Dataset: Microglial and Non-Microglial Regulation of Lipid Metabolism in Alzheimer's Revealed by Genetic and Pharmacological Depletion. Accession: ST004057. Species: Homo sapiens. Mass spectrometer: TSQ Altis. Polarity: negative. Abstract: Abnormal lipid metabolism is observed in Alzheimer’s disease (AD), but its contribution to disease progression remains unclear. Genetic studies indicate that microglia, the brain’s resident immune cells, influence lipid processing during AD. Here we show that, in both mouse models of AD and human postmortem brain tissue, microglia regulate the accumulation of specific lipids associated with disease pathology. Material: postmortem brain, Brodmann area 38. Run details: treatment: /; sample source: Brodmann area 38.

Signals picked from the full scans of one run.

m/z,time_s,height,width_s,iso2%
667.6,10,1.1e5,10,-
833.3,10,1.1e5,5,-
644.7,10,1.0e5,8,-
636.8,10,8.8e4,9,-
613.4,10,8.0e4,13,-
655.6,10,8.0e4,9,-
644.0,10,7.7e4,7,-
621.9,10,7.4e4,37,-
950.8,10,6.8e4,10,-
844.1,10,6.4e4,5,-
815.2,10,6.2e4,4,-
959.9,10,5.8e4,7,-
723.1,11,1.2e5,7,-
674.9,11,1.2e5,12,-
756.5,11,1.2e5,5,-
716.0,11,1.2e5,17,-
692.8,11,1.1e5,8,-
669.7,11,1.1e5,14,-
805.0,11,1.1e5,7,-
691.7,11,1.1e5,10,-
625.0,11,1.0e5,13,-
668.2,11,1.0e5,2,-
690.6,11,1.0e5,9,-
605.9,11,9.6e4,13,-
646.5,11,9.3e4,18,-
677.5,11,9.2e4,11,-
649.1,11,9.2e4,12,-
657.7,11,9.0e4,10,-
631.7,11,7.9e4,3,-
935.7,11,7.6e4,11,-
987.5,11,6.5e4,8,-
950.0,11,6.5e4,6,-
607.4,11,6.2e4,6,-
720.6,12,1.8e5,30,-
715.0,12,1.5e5,8,-
857.5,12,1.5e5,24,-
712.6,12,1.4e5,26,-
719.6,12,1.4e5,14,-
759.6,12,1.3e5,10,-
990.0,12,1.2e5,14,-
699.4,12,1.2e5,12,-
729.3,12,1.2e5,14,-
694.3,12,1.2e5,6,-
803.6,12,1.2e5,12,-
869.1,12,1.1e5,17,-
952.8,12,1.1e5,7,-
695.7,12,1.1e5,26,-
676.0,12,1.1e5,4,-
733.7,12,1.0e5,20,-
654.8,12,1.0e5,16,-
697.7,12,1.0e5,21,-
901.3,12,1.0e5,18,-
927.5,12,1.0e5,32,-
635.8,12,9.7e4,7,-
960.4,12,9.7e4,18,-
855.9,12,9.5e4,7,-
899.4,12,9.4e4,6,-
925.7,12,9.1e4,30,-
987.1,12,8.7e4,18,-
627.9,12,8.6e4,10,-
948.4,12,8.6e4,22,-
985.6,12,8.6e4,4,-
980.5,12,7.9e4,14,-
957.1,12,7.4e4,39,-
969.7,12,7.2e4,16,-
979.1,12,6.8e4,6,-
995.5,12,6.6e4,17,-
611.8,12,6.4e4,8,-
817.3,13,2.0e5,8,-
902.8,13,1.5e5,9,-
737.5,13,1.4e5,8,-
942.7,13,1.1e5,10,-
908.5,13,1.0e5,17,-
664.2,13,1.0e5,9,-
981.7,13,9.6e4,8,-
973.5,13,9.6e4,7,-
924.4,13,9.5e4,26,-
703.2,13,9.5e4,7,-
663.2,13,9.4e4,14,-
831.0,13,8.8e4,11,-
967.3,13,8.8e4,11,-
966.3,13,8.3e4,5,-
992.5,13,8.2e4,36,-
704.6,13,8.2e4,5,-
944.8,13,7.5e4,16,-
872.0,13,7.0e4,6,-
642.3,13,6.5e4,10,-
859.7,14,1.7e5,14,-
628.4,14,1.2e5,10,-
739.3,14,1.2e5,6,-
896.8,14,1.1e5,14,-
962.9,14,1.1e5,14,-
972.4,14,9.4e4,12,-
931.8,14,9.2e4,13,-
949.3,14,9.1e4,14,-
649.9,14,8.8e4,9,-
652.2,14,8.8e4,32,-
992.1,14,8.5e4,11,-
945.9,14,8.1e4,10,-
662.1,14,7.8e4,10,-
988.9,14,7.6e4,9,-
705.9,14,7.4e4,13,-
940.2,14,7.1e4,12,-
725.5,14,1.8e5,6,-
878.3,14,1.2e5,13,-
897.5,14,1.1e5,9,-
735.2,14,1.1e5,29,-
756.1,14,1.1e5,13,-
895.3,14,1.0e5,10,-
620.0,14,1.0e5,12,-
926.6,14,9.9e4,23,-
930.5,14,9.8e4,37,-
928.0,14,9.7e4,10,-
671.1,14,9.5e4,6,-
638.9,14,9.5e4,17,-
630.6,14,9.4e4,18,-
625.7,14,9.0e4,26,-
621.3,14,9.0e4,7,-
959.6,14,9.0e4,10,-
632.8,14,9.0e4,12,-
954.9,14,8.7e4,6,-
801.2,14,8.6e4,14,-
953.2,14,7.8e4,17,-
653.5,14,7.7e4,18,-
968.0,14,6.8e4,25,-
633.8,14,6.1e4,33,-
618.4,14,5.8e4,9,-
682.6,15,2.3e5,10,-
812.2,15,2.1e5,5,-
784.8,15,1.7e5,10,-
883.4,15,1.7e5,11,-
932.7,15,1.3e5,27,-
909.3,15,1.1e5,6,-
944.3,15,9.8e4,10,-
612.8,15,9.7e4,20,-
997.7,15,9.7e4,9,-
985.2,15,9.1e4,10,-
650.8,15,9.0e4,15,-
993.7,15,8.7e4,8,-
712.2,15,8.5e4,5,-
973.1,15,8.5e4,11,-
946.6,15,8.3e4,18,-
619.1,15,8.2e4,4,-
981.4,15,7.7e4,18,-
738.5,16,2.1e5,8,-
867.6,16,1.6e5,7,-
680.6,16,1.5e5,20,-
915.0,16,1.2e5,10,-
902.0,16,1.1e5,8,-
665.0,16,9.6e4,10,-
856.8,16,8.8e4,14,-
937.0,16,8.7e4,13,-
971.6,16,8.5e4,14,-
939.7,16,8.4e4,18,-
974.9,16,6.6e4,9,-
917.0,17,1.3e5,7,-
934.7,17,1.3e5,18,-
659.6,17,1.2e5,22,-
995.2,17,1.1e5,15,-
881.2,17,1.1e5,10,-
855.4,17,9.7e4,15,-
800.0,17,9.6e4,7,-
963.8,17,9.1e4,13,-
943.7,17,8.7e4,26,-
931.0,17,7.6e4,10,-
993.0,17,6.8e4,14,-
684.0,18,1.7e5,3,-
875.7,18,1.4e5,28,-
807.3,18,1.4e5,8,-
830.5,18,1.2e5,27,-
882.1,18,1.2e5,4,-
952.1,18,1.1e5,28,-
691.1,18,9.2e4,19,-
923.1,18,8.8e4,11,-
988.6,18,8.4e4,5,-
941.4,18,7.8e4,13,-
912.5,18,7.5e4,14,-
611.3,18,7.4e4,18,-
800.6,18,1.5e5,24,-
799.1,18,1.0e5,20,-
899.9,18,1.0e5,11,-
908.8,18,1.0e5,12,-
704.4,18,9.8e4,10,-
913.8,18,9.8e4,29,-
619.5,18,9.7e4,17,-
996.6,18,9.5e4,12,-
978.6,18,9.3e4,12,-
653.1,18,9.0e4,27,-
705.4,18,9.0e4,20,-
988.1,18,8.9e4,12,-
929.4,18,8.8e4,26,-
998.1,18,8.7e4,9,-
982.0,18,8.2e4,16,-
642.0,18,8.1e4,12,-
644.5,18,7.7e4,7,-
990.9,18,7.0e4,10,-
949.4,18,6.3e4,26,-
785.4,19,1.5e5,6,-
737.3,19,1.5e5,8,-
659.1,19,1.4e5,6,-
696.4,19,1.4e5,23,-
637.8,19,8.8e4,11,-
928.9,19,8.8e4,5,-
934.1,19,8.1e4,5,-
974.0,19,7.8e4,11,-
639.9,19,7.4e4,26,-
676.1,19,7.2e4,2,-
902.5,20,1.7e5,5,-
827.6,20,1.1e5,42,-
938.6,20,8.9e4,16,-
956.6,20,8.0e4,14,-
917.7,21,1.4e5,30,-
829.6,21,1.1e5,24,-
912.9,21,1.1e5,16,-
855.8,21,9.2e4,8,-
950.8,21,9.2e4,6,-
975.5,21,9.1e4,6,-
646.1,21,9.1e4,9,-
894.8,21,8.8e4,22,-
928.4,21,8.6e4,10,-
994.3,21,7.6e4,15,-
954.5,21,7.0e4,19,-
999.5,21,6.9e4,5,-
982.8,21,6.5e4,16,-
761.5,22,1.3e5,10,-
831.6,22,1.3e5,10,-
872.1,22,1.2e5,7,-
914.7,22,9.9e4,3,-
856.5,22,9.7e4,18,-
910.7,22,9.5e4,21,-
637.3,22,9.5e4,17,-
829.2,22,9.4e4,14,-
988.9,22,9.2e4,6,-
670.1,22,9.0e4,11,-
909.7,22,8.6e4,4,-
957.7,22,8.1e4,19,-
976.9,22,7.9e4,13,-
717.9,22,6.9e4,7,-
633.1,22,6.3e4,12,-
740.2,22,1.1e5,6,-
942.2,22,1.0e5,10,-
870.0,22,1.0e5,20,-
898.0,22,1.0e5,19,-
649.5,22,9.9e4,24,-
931.5,22,9.7e4,8,-
715.1,22,9.1e4,7,-
983.3,22,8.6e4,19,-
897.1,22,8.3e4,6,-
624.0,22,8.0e4,20,-
935.9,22,7.4e4,11,-
721.7,23,1.1e5,5,-
697.0,23,9.8e4,27,-
961.6,23,9.2e4,19,-
929.9,23,9.2e4,22,-
958.3,23,8.9e4,16,-
948.0,23,8.4e4,8,-
951.3,23,7.7e4,15,-
641.3,23,7.3e4,34,-
998.9,23,5.2e4,3,-
802.5,24,1.4e5,35,-
699.5,24,1.2e5,22,-
827.2,24,1.2e5,10,-
978.0,24,9.8e4,27,-
666.3,24,7.3e4,6,-
664.2,24,7.2e4,5,-
975.1,24,6.6e4,16,-
962.0,24,6.5e4,6,-
626.2,24,5.7e4,10,-
871.7,25,1.0e5,26,-
662.0,25,9.8e4,8,-
979.3,25,9.7e4,9,-
893.4,25,9.1e4,8,-
926.0,25,8.0e4,9,-
660.1,25,7.8e4,7,-
954.0,25,7.7e4,23,-
924.9,25,6.7e4,14,-
739.6,26,1.4e5,22,-
899.5,26,1.0e5,14,-
734.7,26,8.9e4,22,-
938.2,26,8.7e4,11,-
909.3,26,8.7e4,11,-
975.9,26,8.6e4,9,-
698.0,26,8.4e4,13,-
914.4,26,8.3e4,16,-
996.2,26,8.2e4,12,-
826.3,26,7.8e4,8,-
657.6,26,7.1e4,9,-
634.5,26,7.1e4,32,-
654.0,26,6.5e4,19,-
733.2,26,1.1e5,27,-
690.3,26,1.0e5,29,-
941.6,26,7.6e4,15,-
968.3,26,7.3e4,17,-
972.3,26,7.1e4,2,-
984.8,26,6.1e4,7,-
896.4,27,1.2e5,12,-
900.5,27,9.9e4,29,-
898.6,27,8.9e4,13,-
620.3,27,8.9e4,17,-
909.8,27,8.4e4,13,-
953.5,27,8.0e4,10,-
994.8,27,7.4e4,30,-
652.8,27,6.8e4,8,-
955.4,27,6.2e4,9,-
736.2,28,1.1e5,12,-
911.6,28,1.1e5,17,-
629.8,28,1.1e5,19,-
935.1,28,9.6e4,8,-
706.2,28,8.9e4,21,-
907.9,28,7.9e4,6,-
973.8,28,7.3e4,6,-
627.3,28,6.9e4,7,-
944.4,28,5.9e4,9,-
802.1,29,1.2e5,12,-
705.0,29,1.0e5,6,-
981.1,29,9.6e4,6,-
629.3,29,9.3e4,24,-
947.4,29,8.0e4,23,-
668.1,29,7.7e4,10,-
607.3,29,5.8e4,9,-
628.3,30,1.0e5,17,-
645.1,30,9.8e4,7,-
830.1,30,9.2e4,14,-
923.8,30,9.1e4,12,-
934.0,30,8.5e4,18,-
744.0,30,8.2e4,8,-
814.1,30,7.4e4,6,-
608.5,30,6.4e4,10,-
784.8,30,2.1e5,7,-
730.9,30,1.7e5,8,-
866.2,30,1.1e5,5,-
692.6,30,1.0e5,11,-
992.1,30,7.7e4,10,-
718.9,31,1.2e5,12,-
654.4,31,8.3e4,16,-
941.1,31,8.2e4,13,-
663.1,31,8.2e4,9,-
650.0,31,8.1e4,6,-
691.8,31,8.1e4,11,-
632.9,31,6.7e4,8,-
624.4,31,6.1e4,30,-
611.3,31,5.9e4,5,-
963.0,31,5.2e4,10,-
991.1,31,5.2e4,6,-
919.7,32,1.1e5,30,-
704.3,32,9.6e4,7,-
868.8,32,8.8e4,6,-
916.2,32,8.2e4,7,-
614.2,32,6.9e4,13,-
732.7,33,1.2e5,8,-
622.4,33,8.6e4,11,-
609.9,33,7.7e4,10,-
952.6,33,7.0e4,16,-
988.5,33,6.8e4,8,-
937.8,33,6.0e4,5,-
991.5,33,5.8e4,9,-
965.7,33,5.8e4,7,-
761.5,34,1.6e5,10,-
799.7,34,1.3e5,16,-
691.0,34,9.4e4,10,-
612.9,34,8.4e4,18,-
640.6,34,7.0e4,10,-
993.1,34,4.9e4,10,-
883.2,34,9.4e4,5,-
971.6,34,6.9e4,8,-
987.6,34,6.1e4,18,-
627.4,35,1.1e5,6,-
673.0,35,9.2e4,20,-
968.9,35,8.4e4,5,-
972.6,35,8.3e4,18,-
928.1,35,7.0e4,13,-
958.6,35,6.0e4,16,-
947.0,35,5.0e4,5,-
706.6,36,9.1e4,13,-
656.2,36,8.7e4,20,-
667.0,36,8.0e4,6,-
705.6,36,7.9e4,24,-
911.4,36,7.7e4,11,-
618.1,36,7.1e4,13,-
647.9,36,6.9e4,6,-
970.6,36,6.8e4,31,-
973.2,36,6.5e4,11,-
896.3,36,6.0e4,5,-
935.9,36,5.5e4,8,-
999.0,36,5.1e4,22,-
858.2,37,1.2e5,14,-
882.3,37,9.8e4,8,-
733.0,37,9.6e4,6,-
879.8,37,9.2e4,4,-
666.5,37,8.4e4,6,-
897.6,37,8.2e4,16,-
633.3,37,6.9e4,10,-
632.4,37,6.9e4,31,-
923.4,37,6.8e4,9,-
964.4,37,5.9e4,10,-
798.3,38,1.8e5,7,-
712.9,38,1.1e5,10,-
830.8,38,1.1e5,8,-
672.1,38,1.0e5,6,-
616.8,38,7.6e4,21,-
